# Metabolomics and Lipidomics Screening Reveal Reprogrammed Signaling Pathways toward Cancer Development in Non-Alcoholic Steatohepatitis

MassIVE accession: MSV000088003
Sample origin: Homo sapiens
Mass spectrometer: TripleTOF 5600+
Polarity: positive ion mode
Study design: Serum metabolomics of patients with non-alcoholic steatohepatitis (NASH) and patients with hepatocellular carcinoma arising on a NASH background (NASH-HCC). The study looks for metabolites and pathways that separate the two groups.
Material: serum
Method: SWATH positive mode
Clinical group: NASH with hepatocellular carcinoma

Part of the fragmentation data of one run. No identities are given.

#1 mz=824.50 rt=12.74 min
mass	relative abundance
70.0655	45
86.0969	71
120.0819	100
129.1033	72
159.0928	98
217.0828	38
464.2817	68
538.2576	50
576.2105	51
683.8684	32
684.3693	37
719.3751	45
762.9089	50
763.4007	49
773.4389	38
806.1563	35
808.4046	35
809.4275	41
812.4318	47
815.1445	37
819.4423	45
821.7988	36

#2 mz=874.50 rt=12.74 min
mass	relative abundance
70.0657	39
86.0963	47
120.0811	58
129.1038	55
159.0920	62
464.2805	38
762.8959	51
763.4061	42
846.4661	43
853.1517	45
854.3931	100
854.9362	36
855.1895	39
855.5814	37
858.4858	37
859.4616	41
863.9995	37
868.2304	56
868.4248	64
869.5013	44
870.6935	41
870.8846	52

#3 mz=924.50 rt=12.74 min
mass	relative abundance
120.0802	30
903.9622	32
906.6707	27
906.7775	35
907.8500	36
908.1071	100
908.8208	47
909.1774	28
909.2686	31
909.3854	47
909.4969	72
910.6777	60
910.8184	36
910.9333	40
911.1166	33
911.3936	42
912.0874	62
912.2169	44
915.2401	28
916.2136	31
921.7465	30
922.8489	37

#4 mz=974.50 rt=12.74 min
mass	relative abundance
464.2838	100
465.2863	24
482.2963	43
500.3045	22
954.9808	13
956.2656	12
956.4437	16
957.4968	13
957.6329	11
958.9824	13
965.6124	15
968.9839	16
969.1902	18
969.3860	11
970.4818	12
970.6149	29
970.7376	14
971.3510	14
971.5761	16
971.7296	14
971.8823	14
972.0737	31

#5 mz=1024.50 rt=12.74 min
mass	relative abundance
464.2840	50
465.2900	36
466.2867	16
482.2986	25
483.3000	17
522.2866	19
538.2638	55
539.2625	19
999.6061	64
1000.6125	100
1001.6086	64
1002.6118	26
1003.5881	34
1005.0854	33
1005.2753	34
1006.0505	20
1006.6747	26
1006.8167	28
1008.0457	20
1008.2180	21
1021.5898	38
1022.5930	20

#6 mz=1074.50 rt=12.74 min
mass	relative abundance
538.2587	56
560.2431	45
576.2178	79
577.2230	27
999.5963	78
1000.6042	57
1001.5981	35
1037.5576	46
1038.5693	24
1059.5378	100
1060.3031	26
1060.5312	55
1060.8645	77
1061.0197	48
1061.1926	33
1061.5426	54
1061.8065	23
1062.3276	62
1062.5032	66
1064.0292	28
1066.0797	23
1066.9532	24

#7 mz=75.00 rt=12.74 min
mass	relative abundance
50.0148	6
53.0025	10
53.0359	3
56.0492	5
59.0498	100
60.0510	9
60.0827	5
61.0290	11
69.0419	7
70.0654	4
71.0571	5
71.9899	4
72.0427	4
72.0777	6

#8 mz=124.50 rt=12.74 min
mass	relative abundance
55.0532	11
57.0330	10
58.0650	33
59.0478	38
59.0710	10
60.0479	12
65.0404	26
67.0562	8
70.0648	11
72.0793	19
73.0643	24
77.0369	18
79.0524	11
93.0527	26
95.0507	11
97.0626	8
103.0532	9
107.0804	11
108.0815	28
114.0966	9
118.0846	100
121.0284	45

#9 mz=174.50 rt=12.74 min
mass	relative abundance
77.0382	22
81.0709	17
105.0310	23
106.0364	24
107.0478	17
117.0541	17
121.0272	19
123.1119	19
130.0635	100
131.0833	26
133.0654	18
135.0411	38
135.0883	23
139.0389	27
142.0677	23
149.0237	37
152.0582	32
153.0577	36
163.0728	26
163.1123	16
166.0977	19
171.1441	33

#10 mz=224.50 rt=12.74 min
mass	relative abundance
117.0658	2
121.0261	3
139.0365	6
149.0217	6
152.0456	2
153.0529	5
159.0645	4
163.0745	8
181.0849	100
182.0880	15
205.1578	6
219.1716	2
220.1836	3

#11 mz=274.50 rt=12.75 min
mass	relative abundance
57.0676	3
105.0338	2
121.0302	3
133.0966	4
143.0316	3
149.0233	100
150.0258	11
163.0738	5
175.0648	2
181.0867	15
182.0881	2
185.0808	3
195.1052	3
201.0435	2
205.0831	6
209.1173	2
219.1734	6
223.0968	9
225.0995	2
239.1435	4
263.0868	5
270.2758	3

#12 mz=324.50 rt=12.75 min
mass	relative abundance
219.0567	18
231.1140	14
243.1479	20
255.1602	12
257.1670	14
261.2025	13
273.0735	13
295.2263	14
299.1439	31
301.1440	15
302.1534	13
303.1653	25
309.2126	14
313.1518	27
314.2350	33
315.1341	100
316.1484	25
316.2479	74
317.1199	14
317.2442	13
320.2944	20
321.1434	19

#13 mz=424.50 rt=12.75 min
mass	relative abundance
159.1104	11
185.1302	11
213.1624	13
295.2293	10
319.2386	20
337.2536	38
338.2538	13
339.2618	11
354.2779	29
355.2776	13
372.2877	13
373.2814	10
401.2090	11
409.1917	13
410.1698	18
412.2795	100
413.2793	34
414.2960	67
415.2411	14
415.3038	24
416.2969	16
419.1756	12

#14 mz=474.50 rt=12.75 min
mass	relative abundance
126.0203	19
147.1159	5
149.1304	5
161.1306	8
175.1475	6
189.1615	5
201.1623	19
208.0623	14
215.1784	15
288.1237	5
302.1381	5
321.2557	13
339.2659	30
340.2698	9
354.1723	5
382.2030	6
412.2825	11
430.2908	7
464.2781	100
465.2838	59
466.2837	28
467.2836	9

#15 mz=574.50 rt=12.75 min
mass	relative abundance
347.2279	3
464.2840	3
538.2557	4
539.2711	3
553.2860	3
554.2363	3
555.2472	6
557.2834	3
560.2433	100
561.2496	34
562.2416	22
563.2445	7
563.3353	2
564.2463	4
569.2114	2

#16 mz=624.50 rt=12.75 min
mass	relative abundance
299.1364	46
300.1385	15
317.1873	14
355.0681	31
371.1945	44
372.1962	14
381.3088	27
399.3281	17
414.2980	26
429.1628	16
431.1792	13
433.3244	14
560.2369	22
576.2108	32
601.2665	16
610.1783	34
611.1840	22
617.3334	17
618.3770	22
619.3484	100
620.3499	52
621.2880	16

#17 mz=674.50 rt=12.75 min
mass	relative abundance
315.0937	23
333.1034	31
443.1379	17
488.2774	14
491.3164	16
511.1925	23
529.2063	46
530.2043	14
576.2076	24
587.2098	16
629.2209	17
647.2309	22
651.3663	20
652.1375	14
657.2953	20
661.2805	38
662.3010	19
664.3047	36
665.2507	43
667.3446	100
668.3405	36
669.3423	17

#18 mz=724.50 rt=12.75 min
mass	relative abundance
86.0943	12
120.0788	20
129.0993	11
159.0912	19
499.1063	67
500.1074	16
501.1118	15
515.1051	22
576.2119	33
577.2171	14
702.2540	13
703.2022	100
704.2054	39
704.3834	12
705.2123	28
705.4028	11
706.2154	12
713.3673	13
714.3179	14
719.2397	20
721.2210	49
722.2124	17

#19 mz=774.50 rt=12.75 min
mass	relative abundance
70.0652	27
86.0968	38
120.0809	55
129.1016	50
136.0738	20
159.0919	52
217.0817	18
464.2852	100
465.2867	30
482.2912	35
500.3112	33
517.3356	30
522.2895	28
538.2556	49
576.2209	18
627.3230	21
683.8718	20
762.8979	34
763.4133	47
763.9122	22
766.4446	19
767.3809	24

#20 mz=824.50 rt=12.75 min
mass	relative abundance
70.0640	51
86.0959	85
120.0804	100
129.1021	80
130.0626	40
159.0929	85
217.0796	35
464.2825	85
538.2621	93
539.2686	40
576.2202	59
719.3807	45
719.8899	36
762.9045	52
763.4033	71
783.4247	35
792.4302	38
804.4504	38
805.6968	46
818.7202	36
819.9396	45
822.4395	52

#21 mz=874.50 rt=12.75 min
mass	relative abundance
86.0951	61
120.0798	71
129.1009	59
159.0916	64
464.2793	59
762.8984	62
763.4036	49
852.5106	46
853.1236	100
853.8242	53
854.1348	48
854.3478	72
859.4498	54
864.4783	53
866.9636	43
868.2065	45
869.4722	79
870.4780	44
870.7424	64
870.9535	43
871.3487	45
872.1493	60

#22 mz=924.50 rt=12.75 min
mass	relative abundance
120.0793	26
129.1002	27
159.0912	27
464.2735	30
901.4812	27
906.6475	26
906.8453	27
908.0410	100
909.2827	39
909.4281	73
909.5331	31
910.5120	37
910.7331	45
911.8317	33
912.1705	63
912.7692	27
913.2529	45
913.5040	39
913.6588	33
915.9397	37
916.2111	25
922.7647	42

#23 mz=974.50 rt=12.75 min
mass	relative abundance
464.2808	100
465.2862	35
482.2917	44
483.2953	10
500.3026	23
954.8546	19
955.0420	22
956.3266	16
956.4332	10
957.7719	10
959.0162	10
966.6240	12
969.2203	19
970.2925	15
970.5074	11
970.6235	24
970.8021	16
971.4641	11
971.6435	13
971.7772	16
972.0657	37
972.9479	16

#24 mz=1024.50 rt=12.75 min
mass	relative abundance
464.2806	51
465.2845	47
466.2811	20
482.2952	26
483.2947	17
522.2852	17
538.2585	62
539.2610	20
999.6081	51
1000.6083	100
1001.6114	61
1002.5976	27
1003.5995	26
1004.5573	18
1005.1450	24
1005.2895	26
1005.9871	18
1006.6000	20
1006.7509	30
1008.0947	31
1008.3195	25
1021.5927	38

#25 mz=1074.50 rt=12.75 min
mass	relative abundance
538.2588	42
560.2393	52
576.2147	99
577.2159	33
999.6035	44
1000.5920	39
1037.5662	46
1038.5543	28
1044.0144	28
1054.5721	29
1059.5410	100
1060.5327	76
1060.9192	48
1061.0444	32
1061.5481	48
1062.4342	49
1062.5748	53
1063.2568	25
1063.6262	24
1063.9094	46
1065.3662	30
1065.5303	28

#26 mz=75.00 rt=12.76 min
mass	relative abundance
51.0236	4
53.0012	14
53.0374	7
55.0535	6
57.0336	4
58.0280	24
59.0478	100
60.0489	3
60.0774	3
61.0322	13
69.0410	5
70.0626	5
73.0627	4

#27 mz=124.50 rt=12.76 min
mass	relative abundance
58.0651	59
59.0466	71
59.0695	31
61.0313	20
65.0382	33
72.0788	61
73.0617	22
77.0366	48
79.0513	32
84.9551	22
91.0488	26
93.0267	35
93.0531	32
105.0635	22
106.0627	21
108.0775	21
109.0120	38
114.0888	27
118.0825	100
121.0279	67
121.0622	34
122.0929	37

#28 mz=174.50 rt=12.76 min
mass	relative abundance
59.0487	15
77.0376	22
91.0514	31
93.0663	25
105.0327	15
115.0557	20
120.0849	19
130.0630	100
131.0694	31
135.0424	24
139.0405	15
139.1048	14
141.0626	17
143.0887	14
144.0712	14
149.0220	36
153.0551	28
155.0727	14
161.1012	17
163.0350	18
163.0741	27
170.0940	17

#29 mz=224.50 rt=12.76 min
mass	relative abundance
105.0351	3
121.0309	2
130.0660	3
135.0823	2
139.0387	7
140.9997	2
144.0819	2
149.0243	8
152.0451	2
153.0549	6
155.0759	2
159.0671	3
163.0761	11
177.1301	2
181.0870	100
182.0891	16
183.0949	3
205.1583	8
208.1269	3
217.1041	2
219.1745	3
220.1829	2

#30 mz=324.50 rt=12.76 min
mass	relative abundance
85.0281	27
159.0894	22
160.0912	29
183.1061	29
213.1027	23
219.0576	34
229.1470	21
255.1218	27
291.1943	24
299.1328	45
302.1539	21
303.1751	30
305.2154	21
309.2022	26
313.1617	37
314.2353	48
315.1368	100
316.1419	38
316.2512	79
317.2511	27
320.2997	23
322.2617	34

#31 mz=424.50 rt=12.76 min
mass	relative abundance
133.1026	10
185.1189	14
221.0844	15
295.0936	11
319.2409	20
337.2481	57
338.2516	19
339.2601	23
354.2761	21
355.2638	17
369.2514	10
372.2871	13
401.2213	17
408.3056	21
411.1859	15
412.2802	100
413.1589	10
413.2863	38
414.2926	77
415.1681	12
415.2784	31
416.2516	10

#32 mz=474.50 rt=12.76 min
mass	relative abundance
126.0201	20
147.1151	5
149.1315	5
161.1311	6
175.1463	7
189.1630	6
201.1624	17
208.0628	13
215.1782	15
288.1240	6
302.1400	5
321.2573	13
339.2672	26
340.2698	8
354.1715	4
382.2033	6
412.2835	10
430.2928	6
464.2802	100
465.2852	54
466.2868	26
467.2868	7

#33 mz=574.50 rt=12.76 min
mass	relative abundance
347.2198	3
464.2948	5
518.1940	2
538.2561	5
555.2337	3
557.2571	3
558.3560	2
560.2440	100
561.2449	42
562.2451	19
563.2476	8
564.2720	5
566.3178	2
567.2838	2
569.2020	3
570.2087	2

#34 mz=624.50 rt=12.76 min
mass	relative abundance
299.1361	59
300.1411	14
317.1802	15
355.0682	44
371.1889	41
381.3152	19
399.3243	20
414.2981	27
417.3343	15
432.3094	18
433.3151	14
517.3320	21
560.2424	18
575.3633	15
576.2174	44
605.2913	15
610.1783	56
611.1750	27
611.3678	15
612.1830	35
619.3495	100
620.3425	36

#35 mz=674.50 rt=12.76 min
mass	relative abundance
315.0961	48
333.1028	18
429.1642	19
443.1443	28
491.3071	20
511.1949	32
512.1986	16
529.2007	80
530.2036	18
547.2134	18
576.2069	41
577.2123	23
629.2252	31
647.2383	37
657.3268	22
661.2968	35
664.3032	29
665.2449	66
666.2468	30
667.3381	100
668.3456	46
669.3491	22

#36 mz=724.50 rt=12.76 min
mass	relative abundance
86.0971	10
120.0801	17
129.1013	12
159.0903	18
464.2814	17
499.1158	60
500.1167	19
501.1129	9
515.1044	16
576.2148	27
701.2252	10
703.2019	100
704.2128	40
705.2051	23
705.3704	12
707.3363	11
717.3685	11
719.2416	20
719.3823	10
720.2437	12
721.2160	48
722.2189	17

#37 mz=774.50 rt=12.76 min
mass	relative abundance
70.0636	22
86.0948	40
120.0781	49
129.1002	39
130.0602	19
159.0903	52
217.0795	20
464.2806	100
465.2853	33
482.2905	28
500.2990	29
517.3261	31
520.2504	16
522.2828	16
538.2562	41
576.2160	21
683.8632	19
684.3645	20
762.9019	25
763.4024	23
763.9026	14
764.4442	20

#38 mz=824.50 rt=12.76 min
mass	relative abundance
70.0636	46
86.0947	69
120.0790	90
129.1005	82
159.0900	88
217.0790	35
464.2806	100
538.2605	71
576.2109	44
762.8981	66
763.3960	69
763.8987	41
783.9128	34
805.4968	49
807.4102	39
807.6281	35
814.4318	33
815.4482	38
818.5803	32
819.9452	59
822.1141	55
822.4108	33

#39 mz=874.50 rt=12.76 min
mass	relative abundance
70.0638	54
86.0946	69
120.0794	100
129.0998	100
159.0911	91
464.2805	78
762.9025	62
763.4000	61
853.7819	61
854.3679	90
855.4642	71
859.1447	63
859.4539	55
860.9631	57
863.9822	80
864.2343	72
866.9638	72
867.7687	54
868.0941	55
868.2499	90
870.5944	57
871.9808	57

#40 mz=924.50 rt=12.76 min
mass	relative abundance
159.0899	23
464.2731	24
905.8026	29
906.4225	31
906.6993	29
907.8951	31
908.0365	94
908.3082	23
908.8439	33
909.3247	42
909.5219	39
910.6408	44
910.8063	100
911.7117	24
912.2033	45
912.4730	24
913.2198	26
913.4398	57
914.5209	24
914.6984	25
916.6888	23
922.8407	29

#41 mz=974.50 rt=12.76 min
mass	relative abundance
464.2787	100
465.2831	25
482.2907	44
500.3019	18
954.9790	26
955.2232	11
956.1866	13
956.3046	20
956.4592	9
957.6318	11
957.7704	12
959.0786	12
963.0500	10
964.7933	10
969.1127	14
969.5334	10
970.4426	14
970.6035	43
971.5633	16
971.9435	43
972.1245	18
972.9584	16

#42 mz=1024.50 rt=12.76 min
mass	relative abundance
464.2804	50
465.2839	39
466.2811	16
482.2919	25
483.2929	18
522.2853	19
538.2585	56
539.2620	17
999.6045	48
1000.6055	100
1001.6052	68
1002.5981	28
1003.5962	30
1003.8796	23
1005.2708	37
1005.4504	17
1006.5771	27
1006.7540	25
1006.9275	19
1011.1113	16
1021.5833	36
1022.5664	17

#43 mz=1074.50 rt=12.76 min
mass	relative abundance
538.2560	39
560.2393	52
576.2142	98
577.2087	25
1037.5537	23
1040.9374	25
1042.5688	24
1059.1967	26
1059.5400	100
1060.5417	68
1060.7816	24
1060.9736	43
1061.1113	59
1061.5403	67
1062.2563	26
1062.5073	86
1062.7214	30
1063.2701	38
1063.7411	43
1064.0720	51
1065.5667	26
1067.1066	22

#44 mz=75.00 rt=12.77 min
mass	relative abundance
53.0001	10
53.0367	3
55.0527	12
59.0481	100
60.0489	4
60.0791	4
61.0318	6
61.0401	3
69.0429	12

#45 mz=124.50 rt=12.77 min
mass	relative abundance
56.0500	12
57.0691	27
58.0636	69
59.0483	52
59.0700	16
65.0378	40
67.0568	17
68.9801	30
77.0371	16
79.0523	27
81.0704	19
84.9567	19
91.0506	15
92.0517	10
109.0134	32
114.0910	28
115.0518	17
118.0854	85
120.0798	14
121.0280	100
121.0561	17
122.0990	23

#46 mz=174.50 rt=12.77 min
mass	relative abundance
67.0545	13
84.9576	11
91.0526	12
93.0628	10
107.0865	9
114.9610	10
117.0654	11
121.0274	17
121.0815	10
130.0637	100
131.0636	25
132.0809	9
133.0621	9
135.0412	17
144.0765	12
149.0224	22
152.0527	11
153.0518	9
156.0769	11
163.0374	11
163.0745	17
170.0934	9

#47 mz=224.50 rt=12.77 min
mass	relative abundance
105.0333	4
121.0304	3
129.0712	3
130.0661	3
139.0403	5
145.1015	2
149.0231	7
152.0483	3
153.0562	4
159.0668	3
163.0770	9
181.0866	100
182.0906	17
183.0901	3
195.1017	3
205.1609	11
206.1689	3
219.1717	2
220.1820	3

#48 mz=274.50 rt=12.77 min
mass	relative abundance
121.0271	4
131.0841	2
143.0326	2
149.0233	100
150.0274	12
161.1344	2
163.0764	5
165.0562	2
181.0865	13
185.0814	3
205.0878	8
217.1061	2
219.1734	5
223.0941	7
227.1671	2
249.1582	2
257.1586	2
263.0898	4
267.1585	3
268.1259	2

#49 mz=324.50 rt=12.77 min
mass	relative abundance
85.0284	17
181.1052	13
197.9301	17
201.0526	20
219.0587	23
228.1152	16
239.1360	15
242.0899	18
273.1240	13
273.1970	16
299.1445	34
303.1671	32
313.1564	24
314.2357	26
315.1377	100
316.1402	22
316.2472	41
319.2619	14
320.2949	16
321.1440	15
321.2589	23
322.2743	20

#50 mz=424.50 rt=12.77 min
mass	relative abundance
147.1204	12
185.1229	12
199.1502	15
209.1348	13
213.1671	11
224.1205	13
227.1439	14
319.2435	22
330.1418	15
337.2550	53
339.2693	13
354.2797	28
405.2340	12
407.1945	13
408.3190	14
410.1812	16
412.2874	100
413.2866	31
414.3029	48
415.3089	18
416.2373	12
416.3094	18

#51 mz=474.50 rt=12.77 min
mass	relative abundance
126.0208	17
147.1156	4
161.1315	5
175.1469	6
189.1623	5
201.1635	15
208.0631	14
215.1786	14
288.1250	6
302.1381	5
321.2567	12
322.2579	4
339.2672	28
340.2707	8
354.1706	4
382.2031	5
412.2824	10
430.2918	4
464.2799	100
465.2851	62
466.2861	29
467.2851	7

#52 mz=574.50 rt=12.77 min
mass	relative abundance
347.2210	2
464.2802	3
538.2485	3
560.2393	100
561.2448	39
562.2424	20
563.2430	6
565.3672	2
570.2061	2

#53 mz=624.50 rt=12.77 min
mass	relative abundance
299.1368	100
300.1407	20
355.0674	31
371.1935	31
381.3123	21
399.3239	19
414.2940	30
415.3085	17
427.1453	21
429.1609	20
433.3209	16
560.2447	20
576.2125	49
601.2712	20
610.1803	42
611.1848	37
612.1823	21
615.2708	15
617.3272	16
618.3747	17
619.3484	94
620.3512	47

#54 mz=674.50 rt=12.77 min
mass	relative abundance
315.0955	32
315.1305	21
333.1072	38
443.1443	26
511.1965	35
529.2054	61
530.2179	19
576.2147	36
629.2227	36
647.2326	40
652.1561	22
657.3227	26
661.2955	45
662.3126	25
663.3007	25
664.3073	38
665.2392	78
665.3094	20
666.2594	19
667.3449	100
668.3419	44
671.2153	39

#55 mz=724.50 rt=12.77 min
mass	relative abundance
86.0972	19
120.0800	22
129.1027	16
159.0938	20
464.2908	19
499.1152	91
515.1061	26
517.1132	21
576.2172	48
577.2197	22
614.3492	16
668.3744	17
703.2052	100
704.2037	33
705.2173	30
707.2951	18
708.1155	29
710.1059	18
712.1497	16
720.2339	17
721.2248	41
722.2312	38

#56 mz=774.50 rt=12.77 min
mass	relative abundance
70.0638	29
86.0953	40
120.0794	60
129.1013	45
130.0628	20
159.0906	51
464.2810	100
465.2857	44
482.2927	35
500.3026	31
517.3344	33
538.2580	42
576.2234	20
655.3554	20
683.8611	20
719.3922	20
754.9924	21
758.9046	19
762.8972	44
763.4042	29
763.9020	29
767.2934	20

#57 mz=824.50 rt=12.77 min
mass	relative abundance
70.0638	46
86.0951	71
120.0792	100
129.1010	76
130.0628	37
159.0908	99
464.2853	73
538.2563	97
576.2148	72
684.3715	37
762.9053	56
763.4038	68
763.8993	36
801.9705	38
804.4041	34
807.4507	47
814.4573	42
818.5444	38
818.9270	38
819.9597	47
822.4145	33
822.9305	37

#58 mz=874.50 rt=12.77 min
mass	relative abundance
86.0948	65
120.0788	86
129.1014	73
159.0906	82
464.2753	83
762.8979	60
763.3901	53
851.7960	69
852.9933	64
854.4223	73
855.4272	82
858.4755	60
858.6665	53
863.9940	61
864.2344	67
864.4927	67
868.3196	61
869.4525	100
870.5807	86
870.7742	59
871.9815	74
872.1635	61

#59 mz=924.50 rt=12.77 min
mass	relative abundance
129.1017	31
464.2807	29
906.6825	33
907.6570	39
907.9582	29
908.0377	48
908.1642	50
909.0711	32
909.2622	46
909.4161	100
909.5603	46
910.5761	45
910.7616	59
910.9117	42
911.5237	39
912.0003	39
913.0165	34
913.3693	31
913.5901	35
916.2024	32
921.4866	29
922.7992	33

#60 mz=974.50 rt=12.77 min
mass	relative abundance
464.2797	100
465.2846	27
482.2920	41
483.2941	9
500.3010	21
953.5145	11
954.8022	9
955.0748	8
956.2604	10
956.3962	24
957.7659	9
959.0900	9
965.5992	11
966.5522	9
969.2651	14
970.4901	27
970.6488	21
971.5036	14
971.6328	10
972.0576	30
972.6042	9
972.8943	17

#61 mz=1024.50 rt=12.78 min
mass	relative abundance
464.2809	64
465.2842	49
466.2827	18
482.2925	28
483.2935	20
522.2803	22
538.2577	70
539.2607	21
999.5979	94
1000.6038	100
1001.6049	59
1002.6060	30
1003.5969	27
1005.1603	19
1005.2714	22
1006.5658	24
1006.7218	24
1006.8586	17
1007.4207	18
1016.6208	17
1021.5844	31
1022.5646	20

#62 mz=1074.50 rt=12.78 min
mass	relative abundance
538.2585	50
560.2386	50
576.2124	99
577.2135	35
999.5909	42
1000.6049	34
1059.5284	100
1060.2809	33
1060.5331	62
1060.9060	46
1061.0491	31
1061.2299	29
1061.5283	33
1061.7241	33
1062.4441	59
1062.5912	38
1062.7000	38
1063.3280	29
1063.4786	42
1063.9535	33
1064.8793	29
1068.5182	30

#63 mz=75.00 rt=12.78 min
mass	relative abundance
50.0132	2
51.0219	4
53.0010	14
53.0419	5
55.0521	14
59.0488	100
60.0468	15
60.0823	10
61.0267	5
61.0384	3
65.0214	4
69.0442	15
70.0611	3
72.0810	7
